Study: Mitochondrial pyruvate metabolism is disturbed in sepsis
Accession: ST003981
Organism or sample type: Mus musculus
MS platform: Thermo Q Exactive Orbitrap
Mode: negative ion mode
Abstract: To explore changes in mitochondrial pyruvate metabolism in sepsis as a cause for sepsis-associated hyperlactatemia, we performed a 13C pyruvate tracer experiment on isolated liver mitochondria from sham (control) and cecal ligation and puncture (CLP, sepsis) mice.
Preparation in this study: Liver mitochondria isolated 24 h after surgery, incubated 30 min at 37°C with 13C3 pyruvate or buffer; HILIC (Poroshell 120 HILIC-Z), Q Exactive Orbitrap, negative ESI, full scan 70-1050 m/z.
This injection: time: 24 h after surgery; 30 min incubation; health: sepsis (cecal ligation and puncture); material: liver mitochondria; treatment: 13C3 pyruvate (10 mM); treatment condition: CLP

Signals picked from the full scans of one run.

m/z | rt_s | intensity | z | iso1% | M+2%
391.272 | 1729 | 3.8e5 | - | - | -
384.285 | 1729 | 6.0e5 | - | - | -
313.248 | 1729 | 3.4e5 | - | - | -
436.317 | 1730 | 1.5e6 | - | - | -
370.258 | 1730 | 1.3e6 | 1 | 24 | -
247.170 | 1730 | 5.2e5 | - | - | -
256.118 | 1730 | 3.4e5 | - | - | -
455.348 | 1730 | 3.3e5 | - | - | -
352.247 | 1730 | 2.8e6 | 1 | 22 | -
338.268 | 1730 | 6.4e5 | - | - | -
361.211 | 1731 | 6.1e5 | - | - | -
431.321 | 1731 | 3.6e5 | - | - | -
250.181 | 1731 | 3.3e5 | - | - | -
212.080 | 1731 | 3.2e5 | - | - | -
399.285 | 1732 | 2.8e6 | - | - | -
298.155 | 1732 | 2.6e6 | - | - | -
357.274 | 1732 | 1.5e6 | - | - | -
419.254 | 1732 | 6.6e5 | - | - | -
480.344 | 1732 | 5.5e5 | - | - | -
397.278 | 1732 | 3.3e5 | - | - | -
429.324 | 1733 | 1.2e6 | - | - | -
454.372 | 1733 | 2.6e6 | 1 | 13 | -
299.147 | 1733 | 6.7e5 | - | - | -
393.347 | 1734 | 6.8e6 | 1 | 26 | 3
453.369 | 1735 | 8.5e6 | - | - | -
277.180 | 1735 | 3.4e5 | - | - | -
181.123 | 1735 | 3.2e5 | - | - | -
420.274 | 1736 | 3.2e5 | - | - | -
400.269 | 1737 | 3.2e5 | - | - | -
364.247 | 1737 | 4.1e5 | - | - | -
470.396 | 1737 | 3.9e5 | - | - | -
241.155 | 1738 | 3.1e5 | - | - | -
212.080 | 1739 | 3.6e5 | - | - | -
271.227 | 1739 | 2.5e6 | 1 | 19 | -
392.243 | 1739 | 8.6e5 | - | - | -
343.295 | 1739 | 5.1e5 | - | - | -
206.155 | 1739 | 4.7e5 | - | - | -
381.238 | 1739 | 3.3e5 | - | - | -
497.323 | 1740 | 4.6e5 | - | - | -
332.221 | 1740 | 7.9e5 | - | - | -
466.365 | 1740 | 5.1e5 | - | - | -
531.344 | 1740 | 3.3e5 | - | - | -
311.269 | 1741 | 1.0e6 | - | - | -
417.275 | 1741 | 4.2e5 | - | - | -
477.297 | 1741 | 3.7e5 | - | - | -
436.289 | 1741 | 3.3e5 | - | - | -
437.338 | 1741 | 1.5e6 | 1 | 26 | -
213.074 | 1741 | 3.7e5 | - | - | -
336.300 | 1741 | 3.3e5 | - | - | -
295.226 | 1742 | 1.1e6 | - | - | -
310.176 | 1743 | 4.6e6 | - | - | -
405.275 | 1743 | 4.1e5 | - | - | -
475.317 | 1744 | 6.1e5 | - | - | -
309.162 | 1744 | 3.9e5 | - | - | -
293.211 | 1744 | 3.7e5 | - | - | -
221.154 | 1745 | 1.5e6 | 1 | 18 | -
200.173 | 1745 | 3.5e5 | - | - | -
336.253 | 1745 | 1.2e6 | - | - | -
359.253 | 1745 | 9.7e5 | - | - | -
391.176 | 1745 | 4.2e5 | - | - | -
186.150 | 1745 | 3.6e5 | - | - | -
346.258 | 1746 | 1.1e6 | - | - | -
347.232 | 1746 | 5.2e5 | - | - | -
493.328 | 1746 | 5.2e5 | - | - | -
393.293 | 1746 | 3.9e5 | - | - | -
433.306 | 1747 | 2.0e6 | 1 | 30 | -
308.222 | 1747 | 5.3e5 | - | - | -
441.296 | 1747 | 1.7e6 | 1 | 25 | -
212.080 | 1747 | 3.2e5 | - | - | -
258.206 | 1748 | 5.4e5 | - | - | -
425.301 | 1748 | 8.9e6 | - | - | -
465.333 | 1748 | 1.8e6 | 1 | 29 | -
311.176 | 1748 | 4.2e5 | - | - | -
309.180 | 1748 | 4.1e5 | - | - | -
417.251 | 1748 | 3.4e5 | - | - | -
401.256 | 1749 | 1.5e6 | 1 | 20 | -
309.165 | 1749 | 4.2e5 | - | - | -
213.074 | 1749 | 4.2e5 | - | - | -
340.247 | 1749 | 9.8e5 | - | - | -
458.322 | 1750 | 3.8e5 | - | - | -
310.176 | 1751 | 8.9e6 | - | - | -
426.304 | 1751 | 2.2e6 | - | - | -
234.113 | 1751 | 7.9e5 | - | - | -
313.237 | 1751 | 7.1e5 | - | - | -
279.162 | 1751 | 6.3e5 | - | - | -
403.253 | 1751 | 4.7e5 | - | - | -
421.342 | 1751 | 4.1e5 | - | - | -
434.302 | 1751 | 3.4e5 | - | - | -
400.306 | 1752 | 4.9e5 | - | - | -
412.288 | 1752 | 3.3e5 | - | - | -
400.289 | 1752 | 4.2e5 | - | - | -
284.222 | 1753 | 4.9e6 | 1 | 19 | -
328.248 | 1753 | 6.1e6 | 1 | 18 | -
330.227 | 1753 | 1.6e6 | - | - | -
268.227 | 1754 | 1.6e6 | - | - | -
367.295 | 1754 | 5.9e5 | - | - | -
325.284 | 1754 | 4.7e5 | - | - | -
180.176 | 1754 | 4.3e5 | - | - | -
252.160 | 1755 | 2.1e6 | - | - | -
278.223 | 1755 | 8.2e5 | - | - | -
371.290 | 1755 | 8.3e6 | 1 | 22 | -
488.349 | 1755 | 6.4e5 | - | - | -
312.171 | 1756 | 4.6e6 | - | - | -
331.230 | 1756 | 3.2e5 | - | - | -
334.237 | 1756 | 2.0e6 | 1 | 23 | -
385.305 | 1756 | 1.3e6 | 1 | 25 | -
212.080 | 1756 | 3.3e5 | - | - | -
427.280 | 1757 | 3.2e6 | 1 | 22 | -
447.322 | 1757 | 8.1e5 | - | - | -
355.204 | 1757 | 4.6e5 | - | - | -
407.267 | 1757 | 3.5e5 | - | - | -
435.203 | 1757 | 3.4e5 | - | - | -
360.237 | 1757 | 3.2e5 | - | - | -
355.194 | 1758 | 2.3e6 | - | - | -
494.396 | 1758 | 4.0e5 | - | - | -
253.163 | 1758 | 3.2e5 | - | - | -
309.253 | 1759 | 4.7e5 | - | - | -
347.268 | 1759 | 4.1e5 | - | - | -
354.202 | 1759 | 8.8e6 | 1 | 6 | 5
365.279 | 1759 | 2.2e6 | 1 | 23 | -
491.348 | 1759 | 5.9e5 | - | - | -
393.293 | 1759 | 3.6e5 | - | - | -
353.187 | 1759 | 3.3e5 | - | - | -
412.269 | 1760 | 1.3e6 | - | - | -
403.236 | 1760 | 5.8e5 | - | - | -
236.129 | 1761 | 3.4e5 | - | - | -
470.359 | 1761 | 3.3e5 | - | - | -
393.311 | 1762 | 3.8e5 | - | - | -
494.359 | 1762 | 3.5e5 | - | - | -
413.273 | 1762 | 3.2e5 | - | - | -
441.332 | 1762 | 6.6e5 | - | - | -
436.390 | 1762 | 4.3e5 | - | - | -
102.056 | 1764 | 3.6e5 | - | - | -
256.191 | 1764 | 3.4e5 | - | - | -
405.251 | 1764 | 4.5e5 | - | - | -
212.080 | 1764 | 3.4e5 | - | - | -
386.290 | 1765 | 4.1e6 | 1 | 22 | -
183.139 | 1765 | 5.0e5 | - | - | -
369.274 | 1766 | 4.3e6 | 1 | 21 | -
161.046 | 1766 | 8.7e6 | - | - | -
199.170 | 1766 | 5.6e6 | - | - | -
348.252 | 1766 | 4.0e5 | - | - | -
139.040 | 1766 | 3.2e5 | - | - | -
270.207 | 1767 | 1.5e6 | - | - | -
401.337 | 1767 | 6.8e5 | - | - | -
393.293 | 1767 | 3.9e5 | - | - | -
200.173 | 1768 | 7.1e5 | - | - | -
332.243 | 1768 | 3.6e5 | - | - | -
384.285 | 1768 | 3.6e5 | - | - | -
341.315 | 1768 | 3.5e5 | - | - | -
297.242 | 1768 | 1.4e6 | 1 | 22 | -
536.407 | 1768 | 6.1e5 | - | - | -
410.290 | 1768 | 3.3e5 | - | - | -
250.144 | 1769 | 4.9e6 | 1 | 15 | -
212.080 | 1769 | 3.8e5 | - | - | -
156.139 | 1770 | 4.3e5 | - | - | -
387.285 | 1770 | 3.5e5 | - | - | -
357.274 | 1771 | 4.1e6 | 1 | 21 | -
341.126 | 1771 | 1.7e6 | - | - | -
211.153 | 1771 | 1.1e6 | - | - | -
414.332 | 1771 | 6.4e5 | - | - | -
373.269 | 1771 | 4.0e5 | - | - | -
451.353 | 1771 | 7.2e5 | - | - | -
373.261 | 1771 | 3.2e5 | - | - | -
257.211 | 1772 | 4.3e5 | - | - | -
213.074 | 1772 | 3.8e5 | - | - | -
281.105 | 1772 | 3.6e5 | - | - | -
337.284 | 1772 | 1.6e6 | 1 | 25 | -
578.491 | 1772 | 6.4e5 | - | - | -
212.079 | 1772 | 3.2e5 | - | - | -
485.278 | 1773 | 9.1e6 | 1 | 25 | 5
449.301 | 1773 | 2.2e6 | 1 | 25 | -
377.316 | 1773 | 4.7e5 | - | - | -
354.311 | 1773 | 4.4e5 | - | - | -
393.293 | 1773 | 3.9e5 | - | - | -
354.282 | 1773 | 3.3e5 | - | - | -
285.254 | 1773 | 3.2e5 | - | - | -
366.263 | 1774 | 8.0e5 | - | - | -
398.309 | 1774 | 3.3e5 | - | - | -
421.225 | 1774 | 3.3e5 | - | - | -
212.080 | 1774 | 3.5e5 | - | - | -
294.181 | 1775 | 3.2e6 | - | - | -
295.201 | 1775 | 2.3e6 | - | - | -
320.305 | 1775 | 1.1e6 | - | - | -
297.253 | 1775 | 3.4e5 | - | - | -
359.253 | 1775 | 6.9e5 | - | - | -
393.292 | 1775 | 5.0e5 | - | - | -
529.305 | 1776 | 4.1e6 | 1 | 26 | -
296.205 | 1776 | 4.1e5 | - | - | -
466.365 | 1777 | 4.1e5 | - | - | -
573.332 | 1778 | 2.4e6 | - | - | -
489.333 | 1778 | 4.0e5 | - | - | -
421.306 | 1778 | 9.8e5 | 1 | 30 | -
324.253 | 1779 | 1.2e6 | - | - | -
490.364 | 1779 | 3.5e5 | - | - | -
272.222 | 1780 | 2.8e6 | 1 | 16 | -
352.247 | 1780 | 1.6e6 | 1 | 22 | -
168.176 | 1780 | 7.4e5 | - | - | -
421.379 | 1780 | 5.8e5 | - | - | -
380.327 | 1780 | 4.8e5 | - | - | -
